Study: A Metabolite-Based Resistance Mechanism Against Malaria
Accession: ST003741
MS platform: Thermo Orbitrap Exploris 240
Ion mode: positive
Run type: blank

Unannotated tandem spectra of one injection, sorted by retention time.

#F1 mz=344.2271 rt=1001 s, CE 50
52.2490: 83 / 105.3725: 73 / 137.4878: 81 / 144.7628: 74 / 159.3485: 70 / 164.2186: 71 / 227.0419: 100

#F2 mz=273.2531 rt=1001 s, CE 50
55.6473: 83 / 73.1144: 76 / 91.5445: 75 / 96.1819: 100

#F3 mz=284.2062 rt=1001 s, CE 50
51.6829: 87 / 77.5846: 92 / 81.9284: 100 / 89.0598: 91 / 121.1463: 94

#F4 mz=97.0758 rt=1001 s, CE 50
84.6345: 12 / 97.0757: 100

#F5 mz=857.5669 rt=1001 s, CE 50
417.9616: 87 / 423.5888: 80 / 425.8079: 81 / 450.3023: 74 / 462.3694: 87 / 555.7256: 100 / 555.8483: 76 / 569.8520: 72 / 579.2413: 68 / 598.7654: 74 / 644.1924: 75 / 662.3909: 70 / 670.5698: 73 / 746.1274: 89 / 768.0020: 76 / 790.9158: 85

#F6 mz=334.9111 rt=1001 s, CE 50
51.0666: 99 / 72.1324: 87 / 92.2969: 84 / 145.3405: 100 / 327.4859: 97

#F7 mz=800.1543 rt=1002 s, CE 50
110.0705: 93 / 164.1881: 85 / 230.2872: 86 / 248.2472: 99 / 299.2443: 100 / 354.4226: 83

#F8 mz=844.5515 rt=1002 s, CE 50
89.2324: 85 / 110.0713: 91 / 113.7884: 78 / 133.9703: 100 / 189.3064: 77

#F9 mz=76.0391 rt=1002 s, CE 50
47.9974: 32 / 53.9999: 28 / 54.9481: 28 / 76.0394: 100

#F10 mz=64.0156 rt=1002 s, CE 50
51.9885: 96 / 61.8924: 100

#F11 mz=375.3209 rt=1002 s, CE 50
53.4718: 100 / 93.8661: 98 / 107.5610: 85 / 112.6558: 84

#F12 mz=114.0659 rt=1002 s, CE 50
44.0494: 83 / 72.0810: 25 / 76.0573: 12 / 114.0664: 100

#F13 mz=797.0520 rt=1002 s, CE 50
84.0809: 48 / 86.0961: 44 / 110.0714: 100 / 120.0804: 29 / 129.1024: 30 / 297.3332: 27 / 573.1000: 28

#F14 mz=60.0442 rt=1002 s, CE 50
42.0337: 2 / 43.0178: 37 / 60.0443: 100

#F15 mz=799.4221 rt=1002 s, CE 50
84.0810: 100 / 86.0963: 79 / 110.0716: 76 / 215.2507: 63

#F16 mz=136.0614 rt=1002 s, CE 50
43.4738: 9 / 43.8796: 10 / 47.0524: 10 / 52.8811: 10 / 136.0618: 100

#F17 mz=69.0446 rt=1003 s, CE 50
42.4900: 10 / 45.7762: 10 / 55.1548: 12 / 69.0447: 100

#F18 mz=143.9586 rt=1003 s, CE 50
52.8001: 58 / 65.0477: 41 / 72.0808: 100 / 142.0315: 51

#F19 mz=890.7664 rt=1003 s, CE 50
110.0711: 100 / 120.0813: 25 / 129.1029: 34 / 230.7782: 15 / 413.1313: 14

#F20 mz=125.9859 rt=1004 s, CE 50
42.4790: 95 / 49.8418: 91 / 84.9596: 98 / 100.1261: 100 / 106.9143: 94

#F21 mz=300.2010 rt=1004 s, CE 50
71.9032: 100 / 82.3824: 97 / 85.4811: 82 / 102.4428: 97 / 204.2600: 90 / 273.9521: 99

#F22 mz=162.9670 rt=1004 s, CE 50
45.2360: 94 / 48.0869: 93 / 48.1334: 100 / 53.9157: 87 / 84.8699: 92

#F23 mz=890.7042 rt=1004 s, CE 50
496.0479: 90 / 502.1915: 100

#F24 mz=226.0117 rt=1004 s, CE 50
53.9648: 84 / 59.4770: 100 / 77.1501: 80 / 93.3859: 90 / 106.7307: 81 / 161.1231: 77 / 168.4582: 85

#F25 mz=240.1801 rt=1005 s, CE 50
58.1425: 76 / 61.1354: 74 / 86.4106: 100 / 96.9486: 72 / 130.1962: 73

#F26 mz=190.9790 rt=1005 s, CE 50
45.7944: 68 / 47.9810: 78 / 53.6306: 89 / 58.5679: 91 / 71.0696: 100 / 74.7530: 89 / 131.4677: 83

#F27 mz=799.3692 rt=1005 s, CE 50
84.0807: 51 / 86.0964: 60 / 110.0710: 100 / 143.9942: 34 / 371.9518: 35 / 423.8490: 36

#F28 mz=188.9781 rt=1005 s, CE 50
52.7644: 97 / 63.3991: 100 / 82.5466: 89 / 130.5553: 88 / 187.4080: 97

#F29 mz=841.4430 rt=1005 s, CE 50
965.0093: 87 / 1049.3094: 85 / 1131.9404: 81 / 1603.4431: 91 / 2626.8364: 100

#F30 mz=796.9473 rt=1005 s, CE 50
657.3669: 100

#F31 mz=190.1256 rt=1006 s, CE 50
66.9163: 58 / 135.0068: 56 / 171.1388: 46 / 190.1274: 100

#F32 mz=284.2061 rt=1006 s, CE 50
50.5918: 100 / 69.1972: 84 / 69.2164: 82

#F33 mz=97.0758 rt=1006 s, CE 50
60.9785: 11 / 97.0759: 100

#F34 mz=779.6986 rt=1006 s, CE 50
523.1202: 100

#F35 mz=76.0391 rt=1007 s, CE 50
42.8972: 27 / 48.9941: 25 / 52.9326: 31 / 63.0352: 28 / 67.1119: 25 / 68.0940: 26 / 76.0394: 100

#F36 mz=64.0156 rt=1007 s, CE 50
41.0799: 92 / 41.2843: 93 / 41.7147: 100 / 42.3787: 89 / 42.5129: 98 / 45.3527: 89 / 48.1594: 85 / 49.0842: 86 / 51.8931: 85 / 52.3740: 89 / 54.1397: 99 / 54.4438: 93 / 56.7426: 90 / 59.0859: 78 / 59.4695: 90 / 59.7706: 93 / 60.6083: 84 / 60.9803: 91

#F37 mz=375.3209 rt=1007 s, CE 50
58.4748: 78 / 63.8230: 83 / 73.1367: 100 / 77.5355: 77 / 82.1018: 82 / 82.5359: 91 / 177.4936: 82 / 200.7762: 77 / 201.8360: 75

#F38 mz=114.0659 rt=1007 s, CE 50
44.0494: 100 / 72.0808: 20 / 114.0658: 94

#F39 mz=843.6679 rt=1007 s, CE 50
97.0898: 38 / 103.9637: 33 / 110.0711: 100 / 198.2456: 43

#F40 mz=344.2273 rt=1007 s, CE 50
88.5636: 88 / 88.8090: 81 / 90.1440: 81 / 90.4822: 95 / 104.9686: 85 / 119.6745: 81 / 121.3772: 100 / 288.4774: 90

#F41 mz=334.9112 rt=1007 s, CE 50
70.0112: 90 / 81.9971: 91 / 90.5460: 100

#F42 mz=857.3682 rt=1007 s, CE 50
129.1032: 100 / 169.8896: 95 / 459.9960: 82 / 814.6102: 92

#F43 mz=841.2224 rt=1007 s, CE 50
760.0929: 100

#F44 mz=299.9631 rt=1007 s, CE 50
53.4366: 78 / 108.8646: 100 / 124.7639: 78 / 172.6568: 85 / 261.1149: 85 / 273.2386: 94

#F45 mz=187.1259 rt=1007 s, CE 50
48.9800: 18 / 84.0539: 21 / 100.9672: 30 / 118.9672: 100 / 119.9748: 100 / 141.9834: 28 / 142.9917: 20

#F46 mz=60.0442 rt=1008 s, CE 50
42.0337: 2 / 43.0178: 33 / 60.0443: 100

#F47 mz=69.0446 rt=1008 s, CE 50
40.9720: 11 / 41.2569: 11 / 43.7596: 11 / 56.6510: 10 / 66.7415: 14 / 69.0446: 100

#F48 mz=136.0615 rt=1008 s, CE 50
51.8375: 9 / 69.3847: 11 / 136.0618: 100

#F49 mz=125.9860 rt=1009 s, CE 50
41.1423: 53 / 55.4225: 56 / 61.7046: 56 / 63.4517: 60 / 83.5113: 53 / 84.9597: 100 / 91.7094: 60 / 117.3381: 55

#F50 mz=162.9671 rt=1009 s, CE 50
40.4631: 99 / 44.4080: 88 / 44.9464: 100 / 78.2825: 86 / 87.8349: 92 / 95.0130: 97 / 117.3305: 88

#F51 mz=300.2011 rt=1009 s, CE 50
94.9863: 100 / 102.5116: 91 / 130.3211: 100 / 199.5119: 100 / 220.3797: 90 / 226.0888: 88

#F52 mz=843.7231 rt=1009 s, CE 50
94.9376: 63 / 94.9629: 60 / 110.0712: 100 / 121.0837: 51 / 489.3157: 74 / 497.4517: 57

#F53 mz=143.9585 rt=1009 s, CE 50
41.9554: 95 / 47.0132: 85 / 57.5912: 90 / 59.6687: 81 / 72.0806: 100 / 79.8335: 90 / 81.4225: 97 / 106.5653: 86

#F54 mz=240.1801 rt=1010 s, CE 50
59.9777: 86 / 75.2220: 90 / 99.0730: 100

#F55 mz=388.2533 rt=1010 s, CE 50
55.0857: 100 / 150.9086: 81 / 193.1089: 87 / 233.8523: 92

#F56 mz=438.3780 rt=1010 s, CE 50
55.1625: 79 / 59.0732: 89 / 59.4581: 76 / 63.9048: 100 / 94.1067: 81

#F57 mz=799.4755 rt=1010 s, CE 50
110.0715: 100 / 207.7699: 39 / 228.4189: 61

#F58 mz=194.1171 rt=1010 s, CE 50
58.0651: 32 / 107.0493: 22 / 135.0439: 100 / 194.1173: 65

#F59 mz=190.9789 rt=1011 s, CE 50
105.9629: 99 / 179.8472: 100

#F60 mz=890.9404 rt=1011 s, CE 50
665.6437: 86 / 675.3450: 83 / 689.1031: 86 / 816.9572: 100

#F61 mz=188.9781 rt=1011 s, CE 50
43.3191: 100 / 50.2476: 97 / 58.4408: 84 / 59.8040: 85 / 87.7260: 87 / 97.0602: 89

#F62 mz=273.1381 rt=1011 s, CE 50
65.5112: 63 / 73.6032: 64 / 83.5195: 64 / 171.8755: 84 / 180.0814: 73 / 228.4149: 100

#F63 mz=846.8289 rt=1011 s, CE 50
110.0714: 100 / 164.1981: 42 / 254.7984: 40 / 489.4403: 40
